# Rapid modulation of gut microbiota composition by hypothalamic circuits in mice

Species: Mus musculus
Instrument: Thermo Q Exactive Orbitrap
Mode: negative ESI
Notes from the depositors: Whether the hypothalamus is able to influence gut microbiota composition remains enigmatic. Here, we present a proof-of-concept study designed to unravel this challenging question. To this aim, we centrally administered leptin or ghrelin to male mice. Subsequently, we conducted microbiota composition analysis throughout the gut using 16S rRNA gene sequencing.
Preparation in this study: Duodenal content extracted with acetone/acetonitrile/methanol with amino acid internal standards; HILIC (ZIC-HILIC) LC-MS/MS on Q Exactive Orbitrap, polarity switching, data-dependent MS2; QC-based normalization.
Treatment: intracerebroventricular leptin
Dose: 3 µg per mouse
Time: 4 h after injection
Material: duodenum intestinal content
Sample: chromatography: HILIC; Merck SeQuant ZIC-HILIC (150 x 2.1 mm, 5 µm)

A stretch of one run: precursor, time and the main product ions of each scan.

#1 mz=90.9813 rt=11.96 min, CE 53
82.928|100 / 74.262|85 / 67.575|88 / 55.134|75

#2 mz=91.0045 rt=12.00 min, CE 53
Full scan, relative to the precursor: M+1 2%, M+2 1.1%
89.035|100 / 87.986|92 / 86.948|82 / 86.048|83 / 83.877|90 / 78.087|78
77.923|73 / 69.904|81 / 69.033|99 / 68.887|73 / 64.998|84 / 60.047|77
59.014|88 / 55.034|79 / 54.962|89 / 54.894|69

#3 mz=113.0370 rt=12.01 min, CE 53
113.037|3 / 110.810|2 / 108.392|2 / 68.996|100 / 50.421|2

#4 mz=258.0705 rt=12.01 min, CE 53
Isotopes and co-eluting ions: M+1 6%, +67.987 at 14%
131.047|61 / 113.037|100 / 72.009|50 / 70.030|54

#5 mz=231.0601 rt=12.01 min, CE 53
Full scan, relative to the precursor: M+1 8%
195.087|36 / 159.086|30 / 129.912|32 / 104.037|100 / 74.025|44 / 72.009|38
68.996|54 / 57.899|26

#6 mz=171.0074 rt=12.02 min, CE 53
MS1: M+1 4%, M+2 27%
171.007|6 / 100.041|3 / 96.971|3 / 91.992|4 / 78.960|100 / 51.910|3
51.005|2

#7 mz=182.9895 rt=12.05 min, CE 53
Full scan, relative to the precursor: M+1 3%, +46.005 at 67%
112.987|25 / 68.996|100

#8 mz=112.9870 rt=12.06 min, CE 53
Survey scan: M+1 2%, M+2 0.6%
112.987|3 / 91.991|2 / 79.915|2 / 77.963|2 / 73.077|2 / 68.996|100

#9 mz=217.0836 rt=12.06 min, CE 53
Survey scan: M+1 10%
91.992|70 / 88.041|100 / 85.970|36 / 83.906|32 / 61.989|38

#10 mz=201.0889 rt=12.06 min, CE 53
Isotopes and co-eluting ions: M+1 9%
171.079|100 / 167.183|94 / 157.936|92 / 76.915|75 / 53.954|69

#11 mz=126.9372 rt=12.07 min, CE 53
122.250|37 / 97.410|36 / 82.947|100 / 60.994|30 / 60.344|29 / 57.785|28
55.358|28

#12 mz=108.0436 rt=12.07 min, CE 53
108.044|30 / 105.047|21 / 104.848|19 / 91.989|23 / 77.029|100 / 75.013|41
63.963|100 / 61.988|27

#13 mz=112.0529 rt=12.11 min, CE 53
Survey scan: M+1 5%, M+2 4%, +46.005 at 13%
112.053|100 / 91.992|5 / 91.283|3 / 86.880|3

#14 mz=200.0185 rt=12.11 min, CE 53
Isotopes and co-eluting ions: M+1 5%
132.032|100 / 124.704|40 / 92.983|41 / 88.041|88 / 84.703|32 / 63.299|33
58.618|27 / 54.340|29

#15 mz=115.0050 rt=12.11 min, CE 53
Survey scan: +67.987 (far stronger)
91.994|47 / 91.989|100 / 71.014|42 / 65.952|39

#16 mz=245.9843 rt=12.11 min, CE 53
129.025|8 / 91.993|11 / 91.988|9 / 61.988|100

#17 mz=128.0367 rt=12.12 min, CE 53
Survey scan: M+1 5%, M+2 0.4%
91.991|100 / 89.979|34 / 87.094|38 / 84.944|68 / 68.074|32

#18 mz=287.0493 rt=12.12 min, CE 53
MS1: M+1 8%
214.867|76 / 134.866|61 / 132.032|71 / 131.073|57 / 120.861|68 / 88.041|100

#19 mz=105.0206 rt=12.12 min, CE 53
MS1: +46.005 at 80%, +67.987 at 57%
105.021|35 / 103.288|28 / 92.713|27 / 86.535|24 / 75.029|30 / 59.014|100

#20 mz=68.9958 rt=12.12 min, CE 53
53.323|100 / 50.501|95

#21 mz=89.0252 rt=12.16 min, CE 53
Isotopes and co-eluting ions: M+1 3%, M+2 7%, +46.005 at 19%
89.025|100 / 84.165|2 / 71.014|3 / 70.382|2 / 67.885|2 / 66.855|2
64.663|2 / 62.827|2 / 59.471|2

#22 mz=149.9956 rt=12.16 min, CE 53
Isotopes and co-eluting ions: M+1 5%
104.037|98 / 91.990|100 / 66.979|64 / 62.925|66

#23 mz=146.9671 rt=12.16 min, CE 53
134.949|3 / 133.054|4 / 91.989|4 / 83.004|3 / 61.988|100

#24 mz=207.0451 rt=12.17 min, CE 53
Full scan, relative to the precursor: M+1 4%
178.169|100 / 91.619|90 / 89.342|87 / 81.308|92 / 70.714|81 / 55.713|88
55.533|81 / 51.777|92 / 50.767|71

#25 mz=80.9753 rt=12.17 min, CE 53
65.121|89 / 64.472|89 / 62.942|100 / 58.971|97 / 55.001|95

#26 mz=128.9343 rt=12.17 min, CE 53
91.992|100 / 84.944|80 / 75.086|23 / 55.000|24

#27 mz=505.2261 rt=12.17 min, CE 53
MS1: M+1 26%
403.162|80 / 73.041|100 / 58.906|59 / 56.973|56

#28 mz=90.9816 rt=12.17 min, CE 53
84.356|100 / 63.779|94 / 61.013|92 / 55.082|85 / 54.496|81 / 54.359|79
53.205|96 / 51.040|73

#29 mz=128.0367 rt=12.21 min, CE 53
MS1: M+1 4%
128.037|100 / 108.384|7 / 100.623|8 / 97.446|6 / 67.496|6 / 67.423|7
66.184|6 / 59.983|6 / 53.752|6 / 52.589|6

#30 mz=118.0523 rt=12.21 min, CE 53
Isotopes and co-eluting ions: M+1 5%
118.052|30 / 91.992|7 / 74.025|100 / 72.009|40 / 62.921|5
